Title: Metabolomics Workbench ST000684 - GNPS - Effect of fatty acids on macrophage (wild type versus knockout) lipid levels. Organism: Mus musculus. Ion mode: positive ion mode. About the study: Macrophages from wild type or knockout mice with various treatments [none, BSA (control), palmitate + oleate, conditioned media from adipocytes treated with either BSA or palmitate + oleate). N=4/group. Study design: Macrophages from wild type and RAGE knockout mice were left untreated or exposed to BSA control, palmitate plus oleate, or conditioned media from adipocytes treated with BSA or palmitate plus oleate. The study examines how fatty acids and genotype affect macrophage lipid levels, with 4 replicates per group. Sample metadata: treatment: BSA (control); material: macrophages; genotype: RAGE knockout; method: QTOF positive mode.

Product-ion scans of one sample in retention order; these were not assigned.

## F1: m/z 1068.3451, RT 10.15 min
>33%: m/z 1068.348
8-33%: m/z 184.072	221.084	295.103	369.120
<8%: m/z 207.032	281.051	783.680	784.674	1051.318

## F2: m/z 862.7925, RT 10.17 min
>33%: m/z 724.699	827.764
<8%: m/z 59.062	563.536	589.475	658.649	775.512	795.764	845.750	845.808

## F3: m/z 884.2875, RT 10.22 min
>33%: m/z 611.560	884.287
8-33%: m/z 537.519	551.505	563.507	579.824	580.830	625.539	849.798	867.781

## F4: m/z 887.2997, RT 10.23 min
>33%: m/z 887.302
8-33%: m/z 581.836	582.840	613.896	614.898
<8%: m/z 59.063	583.831	802.712	827.726	852.798

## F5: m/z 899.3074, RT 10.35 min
>33%: m/z 551.503	552.505	577.520	578.524	625.520	626.523	882.768
8-33%: m/z 313.263	600.509	899.313

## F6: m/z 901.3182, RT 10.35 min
>33%: m/z 901.314
8-33%: m/z 596.857	597.865	602.517	612.886	613.901	627.533	628.529	884.777
<8%: m/z 579.528

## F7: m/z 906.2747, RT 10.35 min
>33%: m/z 906.270
8-33%: m/z 855.801
<8%: m/z 102.128	429.089	607.829	622.476	728.688	752.733	871.909	889.779

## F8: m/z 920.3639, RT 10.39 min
>33%: m/z 614.896	615.899	920.353
8-33%: m/z 613.893
<8%: m/z 612.890	616.906	917.417

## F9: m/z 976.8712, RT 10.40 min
>33%: m/z 919.279	959.845
8-33%: m/z 313.275	614.903	615.904	629.547	653.544	677.551	920.302	941.857

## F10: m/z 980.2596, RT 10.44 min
>33%: m/z 980.262
8-33%: m/z 922.302
<8%: m/z 88.112	429.091	920.297	921.260	921.311	921.355	945.790	962.851

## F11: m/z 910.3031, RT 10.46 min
>33%: m/z 910.307
8-33%: m/z 605.843	606.849	607.855	608.862	609.869	610.873
<8%: m/z 611.881	612.889	613.890

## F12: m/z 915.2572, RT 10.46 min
>33%: m/z 610.874	611.881	612.887
8-33%: m/z 609.867	613.893
<8%: m/z 614.894
